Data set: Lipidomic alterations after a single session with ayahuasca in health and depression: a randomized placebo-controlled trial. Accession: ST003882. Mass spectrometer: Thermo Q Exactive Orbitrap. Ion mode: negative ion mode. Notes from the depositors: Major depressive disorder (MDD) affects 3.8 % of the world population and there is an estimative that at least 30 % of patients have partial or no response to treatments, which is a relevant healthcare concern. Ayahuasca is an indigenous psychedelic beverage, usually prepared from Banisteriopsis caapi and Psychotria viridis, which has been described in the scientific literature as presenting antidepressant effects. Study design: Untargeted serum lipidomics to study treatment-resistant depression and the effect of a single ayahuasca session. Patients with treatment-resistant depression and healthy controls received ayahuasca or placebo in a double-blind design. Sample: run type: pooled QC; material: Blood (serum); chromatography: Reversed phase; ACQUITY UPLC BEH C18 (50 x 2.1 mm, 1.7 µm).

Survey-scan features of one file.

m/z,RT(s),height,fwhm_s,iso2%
743.3335,624,2.4e5,9,-
469.3112,624,2.2e5,21,-
371.8687,624,1.8e5,5,-
593.3185,625,3.8e5,10,-
491.2455,625,3.5e5,11,-
639.2648,625,3.4e5,23,-
313.9311,625,2.4e5,22,-
643.5553,625,2.3e5,6,-
216.9173,625,2.1e5,5,-
333.1556,625,1.8e5,7,-
213.0257,626,3.7e5,103,-
437.2766,626,2.6e5,22,-
675.3484,626,2.4e5,4,-
661.6141,626,2.4e5,4,-
334.9386,626,2.2e5,15,-
341.1964,626,2.1e5,4,-
372.8864,627,3.4e5,23,-
563.2808,627,3.0e5,19,-
431.0302,627,2.3e5,31,-
141.0615,627,2.6e5,59,-
259.1554,627,2.2e5,6,-
378.9850,627,2.1e5,16,-
275.9715,627,1.7e5,11,-
829.2842,627,1.6e5,6,-
766.2884,628,3.9e5,14,-
765.3413,628,3.9e5,27,-
819.3130,628,3.6e5,14,-
373.1868,628,3.0e5,27,-
619.3505,628,2.9e5,8,-
487.2902,628,2.7e5,9,-
727.2826,628,2.5e5,4,-
217.0882,628,2.4e5,35,-
507.4785,628,2.2e5,24,-
343.1761,628,1.9e5,6,-
500.9167,628,1.9e5,6,-
373.0111,628,1.8e5,4,-
271.2282,628,1.8e5,8,-
314.9806,629,3.0e5,23,-
209.0044,629,2.9e5,41,-
592.9216,629,2.8e5,10,-
199.0977,629,2.7e5,31,-
314.8735,629,2.7e5,18,-
689.3090,629,2.6e5,21,-
300.2625,629,2.5e5,6,-
371.1706,629,1.7e5,5,-
224.0234,629,3.5e5,52,-
595.2766,629,2.7e5,5,-
375.2937,629,2.6e5,45,-
415.2338,629,2.4e5,8,-
717.3385,629,2.2e5,12,-
663.6296,630,4.2e5,6,-
408.8699,630,4.0e5,40,-
396.9831,630,3.4e5,23,-
275.0264,630,3.3e5,33,-
141.0122,630,3.0e5,10,-
522.2397,630,2.7e5,15,-
330.9471,630,2.5e5,20,-
124.8493,630,2.0e5,7,-
300.9123,630,1.9e5,14,-
676.2927,631,4.2e5,16,-
375.8945,631,3.7e5,38,-
550.8400,631,3.6e5,34,-
733.5662,631,3.5e5,23,-
711.3428,631,3.0e5,14,-
357.1921,631,2.9e5,5,-
496.8907,631,2.9e5,50,-
629.3019,631,2.0e5,4,-
124.8476,631,1.9e5,13,-
465.5749,631,1.8e5,9,-
228.0456,631,1.8e5,6,-
151.0400,631,2.7e5,22,-
572.8228,631,2.4e5,4,-
294.8884,632,3.7e5,30,-
209.9342,632,3.4e5,21,-
526.3309,632,2.8e5,9,-
332.8841,633,3.7e5,14,-
353.9295,633,3.2e5,10,-
621.4739,634,4.4e5,6,-
336.9520,634,3.7e5,44,-
290.8836,634,3.4e5,24,-
242.2207,634,3.2e5,6,-
396.8767,634,3.0e5,35,-
612.3675,634,2.7e5,20,-
500.9168,634,2.5e5,5,-
375.1663,634,2.0e5,4,-
494.8994,634,4.2e5,36,-
556.8570,634,3.7e5,33,-
243.1239,634,3.3e5,8,-
457.9991,634,3.3e5,41,-
621.2078,634,3.2e5,22,-
217.1080,634,3.2e5,5,-
397.9312,634,2.9e5,20,-
373.0108,634,2.7e5,9,-
483.0019,634,2.7e5,7,-
512.8554,634,2.7e5,10,-
316.9244,634,2.5e5,7,-
371.8683,634,2.2e5,7,-
215.0102,634,2.1e5,16,-
291.0077,635,4.3e5,36,-
480.3255,635,3.8e5,49,-
448.9970,635,3.7e5,42,-
314.9158,635,3.7e5,37,-
572.8767,635,3.5e5,41,-
287.0447,635,3.1e5,30,-
435.8611,635,3.0e5,18,-
241.1447,635,2.3e5,8,-
253.2173,635,2.3e5,7,-
376.8915,635,1.9e5,7,-
598.9379,635,1.9e5,5,-
180.0666,635,1.6e5,4,-
510.3554,635,1.5e5,4,-
255.9489,636,4.3e5,28,-
445.2573,636,4.1e5,23,-
302.9991,636,3.6e5,23,-
415.8874,636,3.0e5,11,-
334.9386,636,2.7e5,32,-
707.6561,636,2.6e5,7,-
328.8848,636,2.6e5,41,-
113.0609,636,1.7e5,8,-
254.9068,636,2.6e5,20,-
472.9170,637,3.6e5,44,-
545.4575,637,3.3e5,4,-
306.0266,637,3.2e5,65,-
547.2610,637,3.0e5,4,-
216.9179,637,2.5e5,64,-
331.1765,637,2.0e5,11,-
675.5200,638,3.0e5,4,-
203.9999,638,2.7e5,14,-
168.9142,638,2.4e5,9,-
256.9461,639,3.8e5,43,-
328.9591,639,3.0e5,51,-
298.1565,639,2.8e5,23,-
416.9418,639,2.8e5,14,-
713.3020,639,2.7e5,4,-
150.0019,639,2.2e5,6,-
531.2844,639,3.9e5,49,-
769.3669,639,3.6e5,18,-
196.9943,639,3.5e5,46,-
318.0368,639,3.0e5,30,-
552.3652,639,2.2e5,12,-
412.9505,640,4.2e5,51,-
301.0108,640,3.1e5,69,-
876.3020,640,2.8e5,14,-
316.9247,640,2.7e5,11,-
229.1081,640,2.6e5,11,-
325.3113,640,2.3e5,11,-
950.6110,640,2.3e5,9,-
101.0608,640,2.1e5,49,-
442.9800,641,4.3e5,26,-
608.4536,641,3.6e5,5,-
449.0984,641,2.2e5,6,-
389.2902,641,1.8e5,19,-
762.5084,641,3.9e5,5,-
839.3261,641,3.1e5,18,-
375.1663,641,2.3e5,6,-
703.6614,642,3.5e5,6,-
203.9908,642,3.1e5,16,-
661.5261,642,2.8e5,19,-
421.2033,642,2.7e5,8,-
156.9984,642,2.6e5,28,-
257.0519,642,2.6e5,8,-
334.9930,643,3.2e5,47,-
813.3368,643,2.6e5,10,-
418.9547,643,2.5e5,13,-
280.9793,643,2.4e5,8,-
396.3928,643,2.4e5,9,-
339.3268,644,2.6e5,17,-
900.5947,644,2.4e5,13,-
753.3417,644,1.9e5,5,-
705.6763,644,3.5e5,13,-
511.3314,644,3.2e5,17,-
228.0453,644,3.0e5,19,-
239.1288,644,2.5e5,5,-
651.5207,645,3.5e5,3,-
297.0081,645,3.3e5,46,-
440.9495,645,3.0e5,24,-
510.9187,646,3.2e5,33,-
185.1184,646,3.0e5,28,-
500.9162,646,2.4e5,10,-
428.9154,646,3.9e5,36,-
403.1972,646,3.1e5,6,-
897.3474,646,2.9e5,8,-
749.7028,646,2.9e5,9,-
227.1290,646,2.5e5,8,-
217.0870,646,2.5e5,12,-
750.7064,646,2.4e5,6,-
759.3490,646,2.2e5,14,-
551.3629,647,4.2e5,31,-
201.0769,647,3.6e5,20,-
354.9258,647,2.6e5,19,-
371.1708,647,2.5e5,8,-
198.9756,647,2.4e5,11,-
144.1110,647,2.3e5,8,-
394.9803,648,3.9e5,42,-
216.9887,648,2.4e5,16,-
807.3350,648,2.2e5,4,-
345.2284,648,2.1e5,4,-
437.0261,649,2.6e5,17,-
402.9984,649,2.3e5,11,-
373.0104,649,2.2e5,12,-
183.1026,649,2.1e5,8,-
431.0301,649,2.1e5,5,-
301.0778,649,2.6e5,29,-
561.3270,649,2.4e5,9,-
651.2467,649,2.1e5,6,-
738.5079,650,3.3e5,5,-
183.0330,650,3.0e5,45,-
314.9806,650,2.8e5,19,-
259.1189,650,2.8e5,7,-
491.2461,650,2.3e5,9,-
875.3017,651,4.0e5,21,-
627.5210,651,3.7e5,3,-
217.0169,651,2.0e5,10,-
285.2710,651,1.9e5,8,-
623.5740,651,4.3e5,5,-
549.3650,651,2.6e5,8,-
803.7494,651,2.2e5,9,-
391.3060,651,2.1e5,5,-
416.9758,652,3.7e5,52,-
492.9625,652,3.1e5,51,-
416.9418,652,2.9e5,9,-
689.5577,652,2.7e5,22,-
289.1296,652,2.3e5,14,-
141.0243,652,1.9e5,32,-
605.4634,653,3.2e5,10,-
445.2438,654,3.6e5,9,-
140.9723,654,2.4e5,27,-
442.9799,654,2.4e5,5,-
497.1679,654,2.2e5,7,-
394.9812,654,3.4e5,5,-
360.0166,654,2.1e5,11,-
300.0810,655,3.6e5,25,-
445.2580,655,2.6e5,6,-
456.9349,655,2.3e5,9,-
225.1134,655,2.2e5,8,-
194.9888,655,2.2e5,8,-
422.3026,655,2.1e5,6,-
299.1866,656,2.5e5,10,-
203.9827,656,2.4e5,17,-
611.3868,656,2.1e5,4,-
759.4037,657,3.7e5,14,-
529.4627,657,3.1e5,5,-
239.1286,657,2.7e5,6,-
172.1425,657,2.5e5,14,-
428.9157,657,2.4e5,6,-
312.9733,657,1.8e5,6,-
217.0884,658,2.5e5,29,-
437.4364,658,4.2e5,16,-
394.9769,658,4.2e5,15,-
660.5531,658,2.9e5,13,-
213.0155,658,2.5e5,4,-
517.3011,658,2.4e5,16,-
303.1812,658,2.0e5,4,-
949.8547,659,4.2e5,8,-
473.2777,659,3.2e5,14,-
508.5182,659,3.0e5,10,-
287.0447,659,3.0e5,13,-
216.0044,659,2.9e5,30,-
760.4053,659,2.8e5,8,-
676.2928,659,2.6e5,4,-
285.1346,659,2.5e5,13,-
155.1078,659,2.4e5,7,-
151.0400,659,2.4e5,20,-
925.8105,660,3.6e5,4,-
507.4785,660,2.7e5,33,-
202.9970,660,2.5e5,37,-
285.2710,660,2.5e5,4,-
952.8278,660,2.4e5,5,-
706.6360,661,3.4e5,4,-
141.0114,661,4.2e5,28,-
469.0294,661,3.5e5,76,-
328.8848,661,2.1e5,10,-
417.2498,661,1.9e5,4,-
429.2130,662,2.9e5,14,-
549.3646,662,2.5e5,8,-
150.0018,662,2.3e5,8,-
206.9946,662,1.8e5,11,-
789.7701,663,3.1e5,9,-
141.0123,663,3.1e5,12,-
203.0298,663,2.6e5,9,-
257.0520,663,2.6e5,16,-
309.1739,663,2.1e5,6,-
188.0353,663,1.9e5,5,-
932.5145,664,2.2e5,6,-
269.1395,664,2.0e5,6,-
229.1445,665,1.8e5,6,-
909.5641,666,3.8e5,14,-
853.5347,666,3.7e5,12,-
183.1026,666,3.2e5,16,-
172.1425,666,3.1e5,5,-
371.1710,666,3.0e5,12,-
702.5970,666,2.7e5,5,-
255.1240,666,2.7e5,15,-
341.2333,666,2.5e5,3,-
287.0448,666,2.5e5,6,-
226.1451,666,2.4e5,10,-
882.6240,666,2.4e5,12,-
478.9339,666,2.3e5,4,-
385.2235,666,2.3e5,7,-
209.9690,666,2.3e5,5,-
409.1637,666,2.0e5,4,-
447.2715,666,2.3e5,6,-
213.1134,666,2.3e5,13,-
889.5121,666,2.1e5,6,-
280.9790,667,3.3e5,58,-
403.2338,667,2.2e5,22,-
362.9819,668,3.9e5,99,-
854.5329,668,1.5e5,6,-
1042.5291,669,4.0e5,17,-
915.5578,669,3.1e5,10,-
215.1290,669,3.1e5,14,-
1064.5764,669,2.1e5,7,-
1003.6076,669,3.2e5,14,-
239.1285,669,2.6e5,3,-
309.2051,669,2.5e5,13,-
445.2083,669,2.1e5,14,-
313.2387,669,1.8e5,6,-
1005.5545,670,2.7e5,12,-
319.1765,670,2.1e5,8,-
660.5541,671,3.1e5,5,-
457.9991,671,2.9e5,36,-
834.5470,671,2.6e5,6,-
227.0926,671,2.5e5,5,-
275.0264,671,2.4e5,4,-
351.2209,671,4.0e5,69,-
881.6224,671,3.9e5,15,-
876.5729,671,2.5e5,9,-
473.2397,671,2.2e5,12,-
937.5962,672,3.5e5,11,-
1004.6095,672,3.1e5,18,-
464.0156,672,2.8e5,14,-
591.3187,672,2.6e5,7,-
319.1402,672,1.9e5,6,-
747.5823,673,4.2e5,17,-
702.5968,673,2.5e5,5,-
977.9218,673,2.4e5,12,-
842.5925,674,4.1e5,16,-
643.5547,674,3.7e5,95,-
899.6149,674,3.5e5,4,-
878.5328,674,3.2e5,6,-
555.3022,674,2.7e5,4,-
802.8103,674,2.6e5,7,-
1113.5689,674,2.5e5,14,-
102.8500,674,1.8e5,9,-
397.3324,674,1.8e5,7,-
320.1101,674,1.8e5,6,-
125.0431,674,3.1e5,58,-
479.4834,674,3.0e5,19,-
509.3538,674,3.0e5,3,-
1111.5688,674,2.7e5,11,-
873.5867,674,2.5e5,15,-
257.0520,674,2.5e5,44,-
487.2908,674,2.1e5,10,-
869.6078,674,1.7e5,4,-
847.6533,674,1.7e5,5,-
448.9969,675,2.4e5,14,-
561.3273,675,2.3e5,9,-
507.4784,675,2.3e5,7,-
399.2031,675,2.3e5,8,-
141.0615,675,2.2e5,8,-
801.8073,676,4.1e5,11,-
379.1977,676,2.7e5,17,-
403.2703,676,2.2e5,14,-
849.6313,678,4.3e5,15,-
717.5906,678,4.1e5,14,-
871.5929,678,4.1e5,9,-
549.5256,678,2.6e5,6,-
187.0098,678,2.6e5,48,-
478.9856,678,2.2e5,7,-
749.5322,678,1.8e5,5,-
140.9724,678,1.8e5,13,-
125.0972,678,1.7e5,6,-
832.5862,678,1.6e5,7,-
898.6108,679,2.5e5,7,-
461.2762,679,2.3e5,4,-
782.5925,679,3.6e5,19,-
476.9833,679,3.0e5,9,-
101.0608,679,2.2e5,5,-
341.2233,679,1.8e5,7,-
385.1874,679,1.8e5,7,-
276.9588,680,3.2e5,97,-
859.6182,680,2.8e5,9,-
700.6176,680,2.6e5,17,-
483.1737,680,2.0e5,6,-
850.6326,681,4.0e5,16,-
775.6866,681,3.9e5,15,-
748.5295,681,3.8e5,13,-
843.8536,681,3.5e5,9,-
313.1296,682,2.9e5,22,-
256.2001,682,2.7e5,12,-
299.2230,682,1.8e5,9,-
173.0819,682,2.5e5,16,-
807.6218,682,2.3e5,8,-
180.0666,682,2.2e5,4,-
182.9887,682,1.8e5,13,-
487.2910,683,2.4e5,7,-
419.2400,683,2.4e5,33,-
800.5566,683,2.1e5,12,-
127.0401,683,1.8e5,9,-
521.5305,684,3.3e5,13,-
